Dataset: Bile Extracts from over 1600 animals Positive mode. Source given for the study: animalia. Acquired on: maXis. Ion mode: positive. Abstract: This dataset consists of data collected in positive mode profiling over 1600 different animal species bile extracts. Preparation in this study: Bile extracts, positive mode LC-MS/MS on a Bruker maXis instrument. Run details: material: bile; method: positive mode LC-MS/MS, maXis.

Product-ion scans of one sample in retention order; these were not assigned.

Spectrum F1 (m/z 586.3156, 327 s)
  Product m/z Abundance [%]
      141.018             4
      145.104             4
      147.119             3
      149.137             3
      184.077             5
      185.079             3
      199.027             8
      199.150             3
      217.033             4
      244.218             3
      353.303             4
      406.372             3
      532.339             3
      583.343             3
      584.201             3
      584.295            21
      584.365             3
      586.313           100

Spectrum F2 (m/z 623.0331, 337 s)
  Product m/z Abundance [%]
      269.938             8
      289.938             8
      329.955             6
      331.953            15
      351.957            13
      373.960            10
      393.968            27
      413.977            16
      415.973            19
      455.988            20
      457.981             6
      475.992            27
      477.988            40
      478.989             6
      540.006           100
      541.007            13
      558.015            31
      623.032            82

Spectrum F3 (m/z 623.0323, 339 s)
  Product m/z Abundance [%]
      199.021             6
      289.938             7
      331.954             9
      351.960             7
      393.970            31
      413.979            17
      415.972            16
      443.350             9
      444.351            10
      455.987            18
      457.974             6
      475.992            21
      477.986            36
      540.007            95
      541.013            13
      558.018            43
      620.386             9
      623.033           100

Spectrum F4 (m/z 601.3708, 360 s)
  Product m/z Abundance [%]
      104.109            13
      141.006             5
      146.985             7
      181.014             4
      184.072            29
      186.071             5
      198.976             6
      199.020           100
      200.030            13
      217.036            10
      240.046             5
      422.310             7
      485.255            14
      486.270             4
      544.332             6
      545.262             6
      601.364            28

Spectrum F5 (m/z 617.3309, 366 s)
  Product m/z Abundance [%]
      184.072            11
      441.296           100
      442.300            28
      443.309             7
      540.002             5
      617.325            21

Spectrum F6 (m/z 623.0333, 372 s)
  Product m/z Abundance [%]
      184.073            64
      289.940            12
      331.951             9
      333.946             7
      351.950            10
      373.966             7
      393.971            31
      395.960             9
      413.975            23
      415.968            17
      455.982            24
      475.994            26
      477.988            42
      540.005           100
      541.009            15
      558.016            39
      559.018             8
      623.031            96

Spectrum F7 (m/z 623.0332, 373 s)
  Product m/z Abundance [%]
      184.074            80
      289.942             9
      331.953            12
      333.953             8
      351.960            12
      353.954             9
      393.968            26
      413.975            15
      415.971            18
      455.984            23
      457.977             6
      475.994            31
      477.991            38
      478.970             8
      540.005            93
      541.011            14
      558.016            31
      623.030           100

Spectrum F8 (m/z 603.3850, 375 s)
  Product m/z Abundance [%]
      126.055            11
      144.063            17
      147.112             5
      155.031             6
      161.116             6
      163.002            18
      181.014            11
      184.074            54
      198.969            17
      199.021           100
      200.022             9
      216.996             5
      217.034            44
      339.281             6
      389.309             5
      427.356             8
      509.215            12
      603.386            18

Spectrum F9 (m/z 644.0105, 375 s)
  Product m/z Abundance [%]
      116.988             6
      125.003             6
      146.983            25
      167.977             6
      184.071           100
      187.130             5
      188.083             6
      257.067             5
      306.924             5
      341.301            16
      459.313            10
      461.285             7
      462.330             9
      465.196             6
      471.324             6
      489.200             6
      526.297             5
      644.014             9

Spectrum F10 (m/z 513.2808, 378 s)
  Product m/z Abundance [%]
      124.994             7
      162.981             6
      181.005            10
      184.074           100
      199.002            10
      199.023            12
      208.056             7
      213.170             6
      227.146             6
      241.197             6
      243.143             6
      319.243             6
      337.250            16
      338.244            11
      353.303            24
      473.264            27
      489.197             6
      513.275            10

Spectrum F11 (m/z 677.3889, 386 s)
  Product m/z Abundance [%]
      184.072           100
      487.272             4
      501.354            59
      502.360            16
      592.341             5
      677.382             9

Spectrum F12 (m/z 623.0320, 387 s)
  Product m/z Abundance [%]
      141.018            17
      165.091           100
      166.095            10
      177.091            10
      184.073            83
      203.103            11
      205.123            23
      331.949            12
      393.968            20
      413.975            11
      415.975            10
      445.362            20
      455.987            17
      475.988            22
      477.990            33
      540.008            74
      558.018            24
      623.032            58

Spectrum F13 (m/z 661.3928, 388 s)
  Product m/z Abundance [%]
      184.073             7
      485.358           100
      486.361            30
      487.365             6
      661.392            11

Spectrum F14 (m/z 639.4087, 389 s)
  Product m/z Abundance [%]
      141.019            13
      165.091           100
      166.094             9
      177.091             7
      184.073            72
      185.079             6
      191.108             6
      203.105            12
      205.122            14
      427.354             7
      445.365            15
      446.371             5

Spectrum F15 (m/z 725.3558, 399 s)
  Product m/z Abundance [%]
      184.072           100
      185.081             8
      469.361            27
      470.370            11
      545.376             4
      645.381             9
      646.405             8

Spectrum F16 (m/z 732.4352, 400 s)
  Product m/z Abundance [%]
      184.027             5
      184.073           100
      185.075             7
      549.333             8
      549.381            22
      550.380             6
      673.364            13
      674.373             6

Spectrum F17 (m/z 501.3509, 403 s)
  Product m/z Abundance [%]
      121.093             2
      135.120             3
      161.132             3
      184.027             2
      184.073            12
      185.082             5
      187.149             2
      189.133             5
      201.162             4
      323.245             2
      332.233             3
      339.264             3
      443.267             4
      443.330             4
      444.287             3
      461.271             3
      466.337             3
      501.354           100

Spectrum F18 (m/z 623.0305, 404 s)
  Product m/z Abundance [%]
      184.073           100
      185.076             5
      477.989             4
      540.003            10
      623.031             8

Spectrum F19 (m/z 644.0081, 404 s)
  Product m/z Abundance [%]
      146.980            35
      184.073            41
      199.017             7
      301.038            10
      439.328            12
      440.329             6
      461.247            14
      461.322           100
      462.266             5
      462.328            23
      465.249             8
      469.291             7
      469.368            42
      470.341             9
      585.317            55
      586.279             9
      586.329            17
      587.304             9

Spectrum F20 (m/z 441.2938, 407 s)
  Product m/z Abundance [%]
      104.104             4
      110.101             4
      125.000             5
      127.021             4
      146.975             6
      165.089             4
      184.072            25
      261.199             4
      301.141             4
      339.215             4
      366.357             5
      366.393             4
      439.194             4
      441.294           100

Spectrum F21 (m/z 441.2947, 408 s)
  Product m/z Abundance [%]
       95.090             3
      101.026             3
      106.078             4
      109.083             3
      119.081             3
      181.006             4
      184.034             3
      184.075            14
      209.110             3
      222.089             2
      231.072             3
      441.295           100

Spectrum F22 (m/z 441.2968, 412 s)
  Product m/z Abundance [%]
      105.077            23
      111.124            17
      124.997            21
      147.120            15
      184.073           100
      240.087            15
      241.109            15
      242.217            16
      307.090            16
      339.095            15
      423.340            17
      425.307            22
      441.291            88

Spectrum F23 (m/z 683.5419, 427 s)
  Product m/z Abundance [%]
      146.982             5
      184.074            79
      185.078            11
      349.208            10
      350.212             6
      351.230             8
      353.264           100
      354.267            26
      501.356             4
      503.374            11
      543.403             5
      627.371             5

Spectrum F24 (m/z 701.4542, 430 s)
  Product m/z Abundance [%]
      146.985             5
      184.074           100
      185.074             6
      349.208            21
      373.206            82
      374.158             4
      374.218            19
      517.378             7
      518.385             4
      641.388             6

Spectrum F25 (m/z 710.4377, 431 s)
  Product m/z Abundance [%]
      146.978            13
      184.073           100
      185.078             8
      264.246             6
      327.228            13
      349.198            13
      374.199             7
      379.284             7
      383.176             7
      525.366            10
      527.366            93
      528.378            29
      529.397             7
      649.333             8
      651.365            60
      652.322            11
      652.369            21
      710.438            10

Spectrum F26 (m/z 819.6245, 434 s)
  Product m/z Abundance [%]
      184.073           100
      185.076             6
      421.233            10
      421.304            81
      422.305            22
      423.313             5
      439.312            31
      440.317            13
      462.322             6

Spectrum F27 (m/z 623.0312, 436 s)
  Product m/z Abundance [%]
      184.073            13
      287.947             9
      289.941             8
      331.947            13
      351.956            11
      353.951             8
      393.962            22
      413.978            16
      415.974            18
      416.960             7
      455.987            13
      475.993            22
      477.989            31
      478.989             8
      540.007           100
      540.985             8
      558.020            25
      623.034            92

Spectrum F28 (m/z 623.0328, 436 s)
  Product m/z Abundance [%]
      184.073            18
      269.927             8
      274.933             9
      289.944             9
      331.949            14
      351.955            13
      393.971            30
      413.978            18
      415.969            13
      455.987            33
      475.995            27
      477.986            46
      478.972             8
      540.005           100
      540.986            11
      541.015            14
      558.011            31
      623.032            99

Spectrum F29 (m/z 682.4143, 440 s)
  Product m/z Abundance [%]
      107.084             5
      109.103             4
      117.075             4
      123.079             5
      137.060             6
      138.049             5
      146.977            11
      184.040            15
      184.074           100
      185.070             5
      267.288             5
      341.302             5
      413.274             5
      477.357             6
      499.327            18
      500.343             6
      622.022             5
      641.345             5

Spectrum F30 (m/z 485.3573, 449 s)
  Product m/z Abundance [%]
      149.021            12
      184.075            19
      190.087             5
      200.195             5
      228.227            10
      229.018             6
      255.215             9
      280.178             5
      283.270             6
      288.153             5
      341.261             5
      485.354           100

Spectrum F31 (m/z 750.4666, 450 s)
  Product m/z Abundance [%]
      124.997             5
      146.981             7
      184.020             5
      184.071           100
      185.073            12
      567.399            25
      568.407            11
      691.393            12
      692.398             5

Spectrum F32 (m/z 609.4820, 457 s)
  Product m/z Abundance [%]
      126.054             5
      170.122             5
      184.068            39
      185.075             8
      198.937             5
      200.951            15
      255.029             5
      327.144             6
      327.223           100
      328.180             6
      328.224            22
      329.232             5
      336.914             5
      341.315             5
      440.267             5
      465.249             5
      607.323            10

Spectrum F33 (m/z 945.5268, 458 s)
  Product m/z Abundance [%]
      121.059             6
      135.073             6
      183.990             6
      184.073           100
      185.073             7
      327.236             7
      385.309             6
      437.213             7
      463.201            12
      465.230             6
      495.231             6
      534.181             6
      558.335             6
      695.522             6
      769.401             6
      769.491            30
      770.501            18
      771.532            10

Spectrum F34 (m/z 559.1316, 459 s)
  Product m/z Abundance [%]
      124.118             5
      158.970             6
      249.067             5
      284.256             7
      299.048             6
      301.060             5
      559.132           100

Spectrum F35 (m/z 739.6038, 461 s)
  Product m/z Abundance [%]
      184.075            31
      381.296           100
      382.302            26
      565.388             5

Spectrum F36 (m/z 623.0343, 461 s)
  Product m/z Abundance [%]
      184.074            14
      217.029             9
      269.936             7
      290.929             7
      291.941             9
      331.946            10
      351.956             7
      393.971            22
      395.973             7
      413.972            15
      415.974            11
      455.987            16
      475.999            19
      477.990            32
      540.007           100
      541.016            14
      558.015            21
      623.030            86

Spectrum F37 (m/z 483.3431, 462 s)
  Product m/z Abundance [%]
       95.081             4
      184.073             8
      257.274             3
      398.705             3
      481.359             8
      483.342           100

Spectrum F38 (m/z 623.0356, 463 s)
  Product m/z Abundance [%]
      184.074            10
      287.949             8
      331.956            15
      333.947             9
      351.961            10
      373.966             7
      393.971            22
      413.977            13
      415.968            13
      455.981            20
      457.967             8
      475.991            28
      477.984            29
      540.006           100
      541.008             9
      558.000            20
      558.028            28
      623.036            81

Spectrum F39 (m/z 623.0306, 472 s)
  Product m/z Abundance [%]
      184.073             9
      204.977             8
      269.934            10
      289.941             9
      331.954            10
      352.947             9
      373.965             8
      393.970            35
      413.975            21
      415.972            12
      455.988            25
      457.978            12
      475.991            24
      477.989            41
      540.007            87
      541.010            10
      558.015            29
      623.035           100

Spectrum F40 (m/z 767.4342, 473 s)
  Product m/z Abundance [%]
      184.072           100
      185.079            11
      226.951             4
      368.879             4
      433.252             4
      589.454             6
      591.412            22
      592.358             6
      592.406            10

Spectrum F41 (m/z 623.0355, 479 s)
  Product m/z Abundance [%]
      184.074            20
      204.979             8
      287.950            12
      289.927             8
      290.929             8
      331.953            15
      351.957             9
      393.973            22
      413.970            15
      415.973            13
      455.992            26
      457.988            12
      475.992            32
      477.994            47
      540.002           100
      541.008            19
      558.013            36
      623.032            94

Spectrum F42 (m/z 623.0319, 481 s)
  Product m/z Abundance [%]
      184.075            14
      269.937             6
      291.930             7
      331.956            11
      351.950             8
      393.959            21
      413.978            19
      415.976            23
      455.976            16
      457.979             7
      475.989            23
      477.992            46
      478.981             7
      540.009            88
      541.009            14
      557.953             6
      558.013            36
      623.029           100

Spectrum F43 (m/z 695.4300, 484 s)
  Product m/z Abundance [%]
      149.109             7
      184.073            32
      216.922            12
      218.912             9
      226.949            13
      269.209             7
      322.873             7
      355.253             8
      356.263            11
      514.457            25
      515.394             7
      519.287             7
      519.402           100
      520.400            24
      638.452             7
      639.370            10
      693.463             6
      695.425            11

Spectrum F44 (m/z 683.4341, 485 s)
  Product m/z Abundance [%]
      184.070             8
      271.228             6
      507.275             4
      507.402           100
      508.315             5
      508.404            27
      683.434            13

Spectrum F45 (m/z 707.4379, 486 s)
  Product m/z Abundance [%]
      121.110             6
      184.031            10
      184.074            50
      200.953             7
      220.981             6
      242.942             5
      311.926             5
      370.893             6
      463.283             5
      531.259             5
      531.400           100
      532.404            25
      533.392             7
      533.422             8
      572.310             5
      652.399             5
      705.416            24
      707.436            19

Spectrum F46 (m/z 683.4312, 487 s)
  Product m/z Abundance [%]
      137.136             6
      155.141             5
      158.963            11
      184.063            15
      195.047             5
      200.951             5
      226.956             6
      271.222            12
      297.165             6
      355.247             5
      505.379             6
      507.295             6
      507.398           100
      508.331             6
      508.409            25
      509.400             7
      545.276             6
      681.379             5

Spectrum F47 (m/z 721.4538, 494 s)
  Product m/z Abundance [%]
      146.984             8
      174.950             9
      184.030             9
      184.075            78
      185.079             6
      200.952            15
      226.948            10
      242.939             5
      367.281             6
      540.469             5
      543.400             9
      545.324             6
      545.418           100
      546.338             6
      546.418            49
      547.378             6
      664.467             8
      719.449             8

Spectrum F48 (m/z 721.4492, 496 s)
  Product m/z Abundance [%]
      147.987             4
      184.072            40
      200.951            12
      226.945             8
      242.939            10
      244.963             5
      310.929             5
      336.919             6
      378.916             5
      381.286             7
      466.338             4
      540.466             9
      545.420           100
      546.426            27
      547.420            10
      664.429             5
      703.423             8
      721.448            24

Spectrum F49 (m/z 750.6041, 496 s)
  Product m/z Abundance [%]
      184.072            77
      189.015             5
      216.931             7
      297.262             5
      301.144            19
      302.132             8
      360.321             4
      413.266           100
      414.262            27
      415.252             6
      454.284             7
      571.413             4
      571.447             6

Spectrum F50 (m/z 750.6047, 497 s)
  Product m/z Abundance [%]
      177.159             4
      184.073           100
      185.074             6
      226.948             8
      301.144            12
      354.907             5
      360.329             4
      413.264            28
      414.273            11
      571.448             5

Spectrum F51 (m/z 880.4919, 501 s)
  Product m/z Abundance [%]
      167.977            30
      168.958             7
      184.001             5
      184.073           100
      185.074             7
      185.985             8
      200.950            13
      226.955             9
      270.973             6
      336.924            12
      373.218             7
      374.209             8
      404.918             8
      697.516             6
      705.536             5
      824.517             5
      838.410             5
      880.482            47

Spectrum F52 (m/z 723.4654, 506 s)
  Product m/z Abundance [%]
      121.101             9
      184.073            93
      199.017             9
      200.953            21
      226.948            21
      244.985            11
      295.208             6
      301.141             5
      388.355             6
      541.483             6
      545.424             9
      546.397            10
      547.430           100
      548.336             7
      548.439            52
      549.434            11
      721.452            11
      723.468            27

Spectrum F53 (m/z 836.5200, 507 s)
  Product m/z Abundance [%]
      146.982             7
      164.009            23
      184.072           100
      185.080             7
      226.949            11
      354.278             6
      362.933             5
      385.272             5
      654.608             8
      655.488            10
      659.464            37
      660.474            16
      661.491             6
      693.487            14
      694.470             5
      695.512            11
      696.508             9
      697.517            10

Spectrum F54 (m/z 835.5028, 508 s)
  Product m/z Abundance [%]
      146.984             5
      147.112             5
      164.008             8
      184.073           100
      201.161             5
      226.955            11
      362.930             8
      385.269             8
      654.587             6
      659.461            26
      660.451            12
      661.477             6
      693.472            13
      694.492            10
      695.505            13
      697.524            23
      778.597             6
      791.465            11

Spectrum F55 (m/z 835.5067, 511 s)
  Product m/z Abundance [%]
      164.008            12
      184.073           100
      185.081             5
      200.956             5
      226.955            16
      362.931             5
      654.634             6
      655.493             8
      659.403             7
      659.448            11
      660.472             6
      693.483             9
      694.494             6
      695.498             8
      697.521            14
      778.591             6
      833.474             6
      835.503             7

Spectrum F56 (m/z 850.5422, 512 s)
  Product m/z Abundance [%]
      146.986            15
      184.073           100
      185.079             4
      226.947             5
      487.223             4
      667.480            12
      668.485             6
      791.469             9
      850.542             8

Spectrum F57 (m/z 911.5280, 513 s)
  Product m/z Abundance [%]
      184.075             4
      735.494           100
      736.498            49
      737.503            14
      911.530            14

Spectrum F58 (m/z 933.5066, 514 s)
  Product m/z Abundance [%]
      144.988             5
      146.983             6
      184.073            40
      200.952             7
      221.002             5
      226.951             8
      362.915             4
      373.203             8
      452.836             4
      530.782             4
      582.887             5
      593.784             4
      596.212             5
      605.240             6
      736.472             5
      794.511             5
      805.515             5
      933.518           100

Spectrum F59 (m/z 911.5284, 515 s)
  Product m/z Abundance [%]
      184.070            13
      200.954             5
      226.946             5
      467.333             5
      735.496           100
      736.496            41
      737.503            17
      911.518             9

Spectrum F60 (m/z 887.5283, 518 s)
  Product m/z Abundance [%]
      184.071            15
      200.952             6
      226.951             5
      711.362             6
      711.498           100
      712.498            50
      713.501            11
      887.518            12

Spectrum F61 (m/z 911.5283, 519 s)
  Product m/z Abundance [%]
      146.984             7
      169.099             5
      184.076            14
      200.950            11
      226.953             7
      227.958             5
      362.938             5
      617.457             4
      725.568             4
      735.489            33
      736.424             5
      736.503            18
      737.511           100
      738.515            28
      739.518             7
      909.513            26

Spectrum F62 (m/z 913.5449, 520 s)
  Product m/z Abundance [%]
      158.964             7
      184.074            23
      200.951            10
      226.952            13
      310.927             6
      336.925             5
      378.912             6
      404.928             6
      735.494            23
      736.484             7
      736.527             7
      737.506           100
      738.405            11
      738.521            53
      739.497            19
      910.533             5
      911.573             5
      913.549            17

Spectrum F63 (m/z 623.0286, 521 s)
  Product m/z Abundance [%]
      158.963            15
      226.946            20
      291.901            13
      311.950            12
      331.950            15
      351.960            13
      373.946            11
      393.975            24
      413.976            18
      455.988            27
      457.983            12
      475.999            32
      477.987            40
      479.000            13
      539.908            16
      540.003           100
      558.022            37
      623.036            69

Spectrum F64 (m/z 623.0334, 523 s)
  Product m/z Abundance [%]
      200.952            11
      216.917            18
      226.947            11
      247.933            11
      287.941            22
      333.950            11
      351.944            10
      393.967            17
      413.963            15
      415.975            11
      455.979            23
      457.993            15
      476.003            13
      477.996            67
      539.998            88
      541.018            11
      558.018            40
      623.024           100

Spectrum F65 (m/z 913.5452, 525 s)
  Product m/z Abundance [%]
      158.962             5
      184.076            23
      200.940            14
      226.946             8
      556.864             5
      599.482             4
      617.432             4
      723.508             4
      737.354             5
      737.510           100
      738.516            70
      739.423             5
      739.511            12
      740.529             5
      785.468             6
      911.497             5
      911.552             6
      913.551            16

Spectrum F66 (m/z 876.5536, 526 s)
  Product m/z Abundance [%]
      146.977            59
      147.986            10
      158.966            11
      184.072           100
      185.078            10
      200.953            28
      336.921            15
      378.925            12
      385.271             9
      413.265            31
      671.517            11
      693.376            14
      693.489            77
      694.488            46
      817.422            15
      817.483            23
      818.477            10
      876.561            41

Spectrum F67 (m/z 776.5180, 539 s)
  Product m/z Abundance [%]
      146.983            15
      184.072           100
      185.079             8
      200.951            10
      226.953             6
      593.454            14
      594.448             8
      717.446             6
      718.447             4

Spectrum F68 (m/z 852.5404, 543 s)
  Product m/z Abundance [%]
      146.980            17
      184.073           100
      200.953            11
      226.948             9
      244.981             4
      310.932             7
      378.921             6
      669.479            23
      670.490             8
      673.620             6
      793.492             7

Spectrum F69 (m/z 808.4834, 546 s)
  Product m/z Abundance [%]
      146.980             6
      158.966             5
      167.981            14
      184.073           100
      185.079            11
      185.988             7
      200.950             7
      216.924             5
      226.955             8
      373.206             9
      415.219             4
      480.238             7
      487.217             7
      552.251            10
      808.488            57

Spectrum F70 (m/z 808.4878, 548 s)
  Product m/z Abundance [%]
      167.979            15
      184.072           100
      185.077            10
      185.992            12
      200.951            14
      216.925             9
      226.946             5
      301.209             8
      373.207            15
      480.235             6
      487.224            13
      488.218             6
      552.254            11
      553.243             8
      671.500             6
      765.424             5
      766.468             5
      808.488            81

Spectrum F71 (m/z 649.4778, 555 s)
  Product m/z Abundance [%]
      142.932             5
      147.043             4
      158.958             3
      164.921            17
      203.072             3
      204.112             9
      222.126             8
      226.949             4
      232.913             5
      243.088             4
      294.934             3
      468.318            13
      468.359            22
      469.321             4
      469.354            10
      470.371             3
      647.342             4
      649.481           100

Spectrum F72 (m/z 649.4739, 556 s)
  Product m/z Abundance [%]
      142.935             8
      148.042             5
      158.960             6
      164.919            25
      203.101             9
      204.113            17
      222.112             7
      232.880             5
      232.910             9
      257.097             5
      285.129             7
      310.829             8
      398.250             6
      468.355            28
      469.343             8
      647.343             7
      647.396             7
      649.481           100

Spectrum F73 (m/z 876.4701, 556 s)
  Product m/z Abundance [%]
      114.060             8
      146.978            10
      167.984            10
      184.064            12
      200.948            16
      216.920            12
      226.952            25
      373.215            18
      553.242             9
      690.477             7
      693.425             8
      693.492            16
      694.421             8
      694.505            10
      808.485           100
      809.471            39
      810.467            17
      817.484             9

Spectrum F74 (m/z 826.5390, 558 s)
  Product m/z Abundance [%]
      146.980            22
      184.072           100
      185.079             4
      200.957             7
      216.919             9
      226.949            24
      352.897             9
      362.913             4
      622.484             5
      643.465            23
      644.472             8
      767.451            11
      768.471             7
      826.543            10
